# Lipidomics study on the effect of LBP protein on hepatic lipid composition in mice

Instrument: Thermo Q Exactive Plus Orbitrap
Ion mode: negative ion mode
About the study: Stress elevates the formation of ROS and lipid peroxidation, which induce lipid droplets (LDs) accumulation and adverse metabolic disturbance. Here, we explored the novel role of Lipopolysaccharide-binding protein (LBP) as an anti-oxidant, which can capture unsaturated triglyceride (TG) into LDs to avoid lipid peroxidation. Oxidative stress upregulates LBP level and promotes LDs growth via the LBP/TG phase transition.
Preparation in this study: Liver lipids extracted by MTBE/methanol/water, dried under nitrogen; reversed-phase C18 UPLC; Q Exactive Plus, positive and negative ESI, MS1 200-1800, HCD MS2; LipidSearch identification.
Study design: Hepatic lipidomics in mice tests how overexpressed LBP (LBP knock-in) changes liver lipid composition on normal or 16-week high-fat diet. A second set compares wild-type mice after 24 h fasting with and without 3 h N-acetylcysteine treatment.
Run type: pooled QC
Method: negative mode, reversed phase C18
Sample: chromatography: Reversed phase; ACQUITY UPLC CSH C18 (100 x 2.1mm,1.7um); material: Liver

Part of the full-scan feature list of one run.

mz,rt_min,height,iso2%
682.341,2.73,1.6e5,-
647.372,2.73,1.3e5,-
449.312,2.73,1.0e5,-
976.646,2.73,1.0e5,-
585.358,2.76,1.4e6,-
395.220,2.76,1.3e6,-
1159.713,2.76,5.7e5,-
539.354,2.76,5.1e5,-
704.337,2.76,4.4e5,-
323.259,2.76,4.3e5,-
652.324,2.76,3.1e5,-
475.163,2.76,2.8e5,-
277.123,2.76,1.8e5,-
221.154,2.76,1.6e5,-
568.404,2.78,6.1e5,-
473.158,2.78,4.5e5,-
850.598,2.78,3.8e5,-
456.161,2.78,3.8e5,-
757.398,2.78,3.1e5,-
476.317,2.78,3.1e5,-
594.378,2.80,1.4e6,-
366.301,2.80,1.2e6,-
465.299,2.80,4.2e5,-
373.239,2.80,3.4e5,-
446.132,2.80,3.0e5,-
423.294,2.80,3.0e5,-
738.396,2.82,1.4e6,18
1071.662,2.82,4.8e5,-
419.301,2.82,4.2e5,-
327.341,2.82,1.2e5,-
472.156,2.85,1.3e6,-
425.164,2.85,9.3e5,-
283.243,2.85,4.4e5,-
1484.987,2.85,4.0e5,-
462.128,2.85,3.2e5,-
833.603,2.85,3.1e5,-
285.243,2.85,2.9e5,-
563.233,2.85,2.8e5,-
660.374,2.85,2.6e5,-
752.396,2.85,2.2e5,-
528.182,2.85,2.2e5,-
504.115,2.85,1.4e5,-
283.264,2.87,1.3e6,-
867.590,2.87,7.2e5,-
443.153,2.87,5.4e5,-
505.113,2.87,3.1e5,-
724.379,2.89,8.3e5,-
486.198,2.89,3.5e5,-
632.344,2.89,3.2e5,-
1464.924,2.89,2.7e5,-
503.112,2.89,1.9e5,-
610.269,2.91,7.3e5,-
1442.942,2.91,5.3e5,-
975.643,2.91,2.8e5,-
480.385,2.93,3.9e5,-
480.129,2.93,3.9e5,-
327.127,2.93,3.8e5,-
983.609,2.96,9.8e5,-
621.239,2.96,4.9e5,-
609.492,2.98,3.1e5,-
564.272,2.98,3.1e5,-
1051.596,2.98,2.8e5,-
435.278,2.98,1.8e5,-
325.238,2.98,1.3e5,-
661.523,3.00,7.7e5,-
730.391,3.00,6.0e5,-
634.511,3.00,4.9e5,-
428.187,3.00,3.5e5,-
660.527,3.00,2.5e5,-
776.514,3.00,2.4e5,-
403.265,3.00,2.3e5,-
388.281,3.00,1.6e5,-
223.133,3.00,8.6e4,-
455.211,3.02,1.1e6,-
543.335,3.02,9.0e5,-
454.203,3.02,7.5e5,-
391.262,3.02,7.3e5,-
484.213,3.02,5.9e5,-
893.607,3.02,4.3e5,-
656.375,3.02,3.7e5,-
516.323,3.02,3.3e5,-
631.474,3.02,2.9e5,-
426.289,3.02,2.8e5,-
339.254,3.02,2.7e5,-
578.347,3.02,2.7e5,-
442.333,3.02,2.2e5,-
413.270,3.02,1.5e5,-
449.268,3.02,1.3e5,-
448.156,3.04,1.2e6,-
401.164,3.04,6.9e5,-
419.153,3.04,3.9e5,-
401.291,3.04,3.7e5,-
722.463,3.04,1.9e5,-
479.113,3.04,1.8e5,-
375.275,3.04,1.4e5,-
465.207,3.04,9.6e4,-
440.150,3.04,9.4e4,-
616.285,3.07,8.4e5,-
253.217,3.07,6.4e5,-
678.256,3.07,3.4e5,-
452.317,3.07,2.6e5,-
481.114,3.07,2.3e5,-
746.243,3.07,2.1e5,-
470.198,3.07,1.8e5,-
475.114,3.07,1.3e5,-
478.114,3.07,1.1e5,-
607.474,3.09,4.9e5,-
792.446,3.09,4.0e5,-
684.272,3.09,3.4e5,-
690.396,3.09,3.4e5,-
429.266,3.09,3.4e5,-
476.317,3.09,2.8e5,-
734.524,3.09,2.5e5,-
659.527,3.09,2.3e5,-
461.294,3.09,1.9e5,-
500.208,3.09,1.9e5,-
349.238,3.09,1.9e5,-
438.127,3.09,1.7e5,-
559.343,3.09,1.6e5,-
431.197,3.09,9.6e4,-
443.300,3.09,9.4e4,-
507.149,3.09,8.6e4,-
735.521,3.11,9.5e5,-
451.164,3.11,3.6e5,51
371.220,3.11,2.7e5,-
494.161,3.11,1.5e5,-
433.191,3.11,1.3e5,-
814.230,3.11,1.2e5,-
217.015,3.11,7.9e4,-
366.301,3.13,1.3e6,-
351.254,3.13,6.7e5,-
398.140,3.13,3.0e5,-
422.132,3.13,2.2e5,-
558.154,3.13,1.5e5,-
552.367,3.13,1.4e5,-
432.161,3.13,1.3e5,-
471.145,3.13,1.2e5,-
279.039,3.13,9.4e4,-
732.407,3.15,9.1e5,-
449.158,3.15,4.0e5,-
446.270,3.15,1.5e5,-
915.547,3.15,1.3e5,-
778.525,3.15,1.1e5,-
622.372,3.15,9.9e4,-
750.473,3.18,4.2e5,-
542.337,3.18,3.0e5,-
544.338,3.18,2.7e5,-
474.171,3.18,2.4e5,-
427.178,3.18,2.2e5,-
818.462,3.18,1.9e5,-
510.229,3.18,1.4e5,-
682.390,3.20,1.0e6,16
453.303,3.20,7.1e5,-
438.208,3.20,1.5e5,-
481.207,3.20,1.4e5,-
452.305,3.20,1.3e5,-
659.504,3.20,1.3e5,-
752.259,3.20,1.0e5,-
718.568,3.22,1.2e6,-
708.407,3.22,6.1e5,-
516.182,3.22,3.7e5,-
585.359,3.22,3.2e5,-
760.541,3.22,3.0e5,-
666.397,3.22,2.8e5,-
633.489,3.22,2.2e5,-
606.378,3.22,1.8e5,-
776.487,3.22,1.6e5,-
477.179,3.22,1.0e5,-
1436.100,3.22,8.9e4,-
859.480,3.22,8.6e4,-
787.552,3.24,1.3e6,15
761.536,3.24,1.2e6,13
435.289,3.24,5.1e5,-
786.556,3.24,3.6e5,-
511.346,3.24,2.1e5,-
499.310,3.24,1.7e5,-
483.273,3.24,1.6e5,-
650.366,3.24,1.6e5,-
1004.678,3.24,1.5e5,-
455.113,3.24,1.4e5,-
285.207,3.24,1.4e5,-
711.452,3.24,1.0e5,-
657.491,3.24,9.5e4,-
539.353,3.24,9.1e4,-
509.288,3.24,8.0e4,-
243.062,3.26,7.7e5,-
554.383,3.26,6.5e5,-
208.064,3.26,6.2e5,-
390.870,3.26,6.1e5,-
476.278,3.26,4.8e5,-
514.284,3.26,3.5e5,-
285.243,3.26,3.2e5,-
311.169,3.26,3.1e5,-
309.174,3.26,2.5e5,-
455.282,3.26,2.5e5,-
386.237,3.26,2.5e5,-
612.353,3.26,2.2e5,-
233.930,3.26,2.2e5,-
396.312,3.26,2.0e5,-
457.113,3.26,2.0e5,-
1017.690,3.26,1.9e5,-
810.493,3.26,1.9e5,-
890.542,3.26,1.7e5,-
293.212,3.26,1.6e5,-
394.891,3.26,1.5e5,-
384.935,3.26,1.4e5,-
520.266,3.26,1.3e5,-
215.032,3.26,1.2e5,-
362.237,3.26,1.1e5,-
421.226,3.26,9.8e4,-
437.290,3.26,9.8e4,-
507.272,3.26,9.6e4,-
388.875,3.26,8.2e4,-
717.549,3.26,8.0e4,-
218.103,3.26,7.9e4,-
362.875,3.29,1.5e6,9
500.278,3.29,1.3e6,-
377.164,3.29,1.0e6,-
384.312,3.29,7.9e5,-
206.972,3.29,7.3e5,-
446.328,3.29,6.8e5,-
232.931,3.29,6.6e5,-
437.307,3.29,6.4e5,-
438.304,3.29,4.8e5,-
565.360,3.29,4.5e5,-
945.632,3.29,4.0e5,-
325.238,3.29,3.9e5,-
325.184,3.29,3.8e5,-
255.233,3.29,3.8e5,-
242.943,3.29,3.6e5,-
229.937,3.29,3.6e5,-
473.306,3.29,3.2e5,-
559.474,3.29,3.1e5,-
975.643,3.29,3.0e5,-
475.289,3.29,2.9e5,-
826.488,3.29,2.8e5,-
454.285,3.29,2.8e5,-
480.183,3.29,2.3e5,-
689.518,3.29,2.3e5,-
534.154,3.29,2.2e5,-
436.319,3.29,2.2e5,-
447.146,3.29,2.2e5,-
509.330,3.29,2.1e5,-
568.268,3.29,2.1e5,-
597.111,3.29,2.1e5,-
410.236,3.29,1.9e5,-
436.284,3.29,1.8e5,-
505.336,3.29,1.7e5,-
489.304,3.29,1.7e5,-
714.417,3.29,1.7e5,-
410.273,3.29,1.7e5,-
522.356,3.29,1.6e5,-
360.881,3.29,1.5e5,-
531.276,3.29,1.5e5,-
511.304,3.29,1.4e5,-
451.114,3.29,1.4e5,-
634.374,3.29,1.4e5,-
618.378,3.29,1.4e5,-
400.253,3.29,1.3e5,-
388.253,3.29,1.3e5,-
630.378,3.29,1.3e5,-
283.191,3.29,1.2e5,-
236.096,3.29,1.2e5,-
372.902,3.29,1.2e5,-
681.491,3.29,1.2e5,-
812.508,3.29,1.2e5,-
353.200,3.29,1.1e5,-
319.228,3.29,1.1e5,-
344.864,3.29,1.1e5,-
449.310,3.29,1.1e5,-
297.153,3.29,1.1e5,-
405.266,3.29,1.1e5,-
396.244,3.29,1.0e5,-
745.580,3.29,1.0e5,-
459.115,3.29,9.6e4,-
296.231,3.29,9.0e4,-
387.114,3.29,9.0e4,-
852.503,3.29,8.8e4,-
311.202,3.29,8.8e4,-
520.910,3.29,8.5e4,-
860.490,3.29,8.1e4,-
368.263,3.31,6.6e5,-
408.161,3.31,5.5e5,-
532.302,3.31,5.1e5,-
339.200,3.31,4.2e5,-
656.397,3.31,2.8e5,-
544.268,3.31,2.4e5,-
422.289,3.31,2.3e5,-
418.333,3.31,2.1e5,-
440.889,3.31,2.0e5,-
289.068,3.31,1.9e5,-
514.893,3.31,1.8e5,-
862.508,3.31,1.8e5,-
414.127,3.31,1.7e5,-
858.477,3.31,1.6e5,-
600.291,3.31,1.5e5,-
663.503,3.31,1.4e5,-
624.389,3.31,1.4e5,-
630.479,3.31,1.4e5,-
396.891,3.31,1.3e5,-
491.190,3.31,1.2e5,-
221.024,3.31,1.1e5,-
470.160,3.31,1.1e5,-
321.244,3.31,1.0e5,-
368.280,3.31,9.9e4,-
485.311,3.31,9.8e4,-
987.680,3.31,9.7e4,-
265.139,3.31,9.7e4,-
439.209,3.31,8.5e4,-
441.118,3.31,8.1e4,-
249.978,3.33,4.4e5,-
235.926,3.33,4.2e5,-
299.919,3.33,3.8e5,-
369.266,3.33,2.9e5,-
304.914,3.33,2.9e5,-
377.273,3.33,2.2e5,-
613.334,3.33,2.1e5,-
808.477,3.33,1.5e5,-
608.320,3.33,1.4e5,-
498.290,3.33,1.2e5,-
371.241,3.33,1.2e5,-
382.162,3.33,1.2e5,-
828.502,3.33,1.1e5,-
461.201,3.33,9.5e4,-
734.463,3.33,9.2e4,-
874.545,3.33,9.2e4,-
631.476,3.35,4.2e5,-
310.931,3.35,2.7e5,-
776.515,3.35,1.6e5,-
752.451,3.35,1.5e5,-
508.876,3.35,1.4e5,-
430.333,3.35,1.4e5,-
512.269,3.35,1.2e5,-
326.242,3.35,8.5e4,-
637.392,3.35,8.1e4,-
490.330,3.37,4.3e5,-
316.948,3.37,2.7e5,-
446.906,3.37,2.3e5,-
422.270,3.37,2.2e5,-
426.160,3.37,2.1e5,-
236.105,3.37,1.9e5,-
372.255,3.37,1.8e5,-
442.333,3.37,1.7e5,-
454.113,3.37,1.6e5,-
347.220,3.37,1.4e5,-
379.186,3.37,1.3e5,-
226.966,3.37,1.2e5,-
530.867,3.37,1.1e5,-
640.402,3.37,1.0e5,-
515.287,3.37,1.0e5,-
315.254,3.37,8.7e4,-
452.923,3.39,1.3e5,-
462.880,3.39,9.7e4,-
359.153,3.39,8.5e4,-
393.894,3.39,7.9e4,-
398.132,3.41,1.4e6,32
470.289,3.41,6.6e5,-
378.918,3.41,3.9e5,-
395.153,3.41,3.6e5,-
248.961,3.41,2.7e5,-
562.313,3.41,2.6e5,-
400.289,3.41,2.0e5,-
422.162,3.41,1.5e5,-
456.114,3.41,1.2e5,-
886.509,3.41,9.6e4,-
630.300,3.41,9.1e4,-
340.286,3.44,1.1e6,-
466.331,3.44,8.2e5,-
478.332,3.44,3.0e5,-
449.270,3.44,2.4e5,-
734.503,3.44,2.1e5,-
760.477,3.44,1.6e5,-
367.247,3.44,1.5e5,-
637.523,3.44,9.0e4,-
378.151,3.44,8.8e4,-
515.352,3.46,1.0e6,-
341.142,3.46,2.9e5,-
448.304,3.46,1.2e5,-
381.264,3.46,1.1e5,-
483.333,3.46,1.0e5,-
620.376,3.46,9.9e4,-
551.329,3.48,6.7e5,33
612.330,3.50,5.5e5,-
802.561,3.50,4.5e5,-
692.412,3.50,4.1e5,-
692.620,3.50,3.7e5,-
850.561,3.50,2.2e5,-
589.335,3.50,2.1e5,-
694.635,3.50,2.0e5,-
473.283,3.50,1.7e5,-
766.539,3.50,1.5e5,-
756.406,3.50,9.2e4,-
708.407,3.53,8.8e5,-
397.237,3.53,3.0e5,-
516.182,3.53,2.6e5,-
742.427,3.53,1.6e5,69
428.161,3.53,1.2e5,-
732.405,3.53,1.1e5,-
659.505,3.53,1.0e5,-
758.422,3.55,5.2e5,-
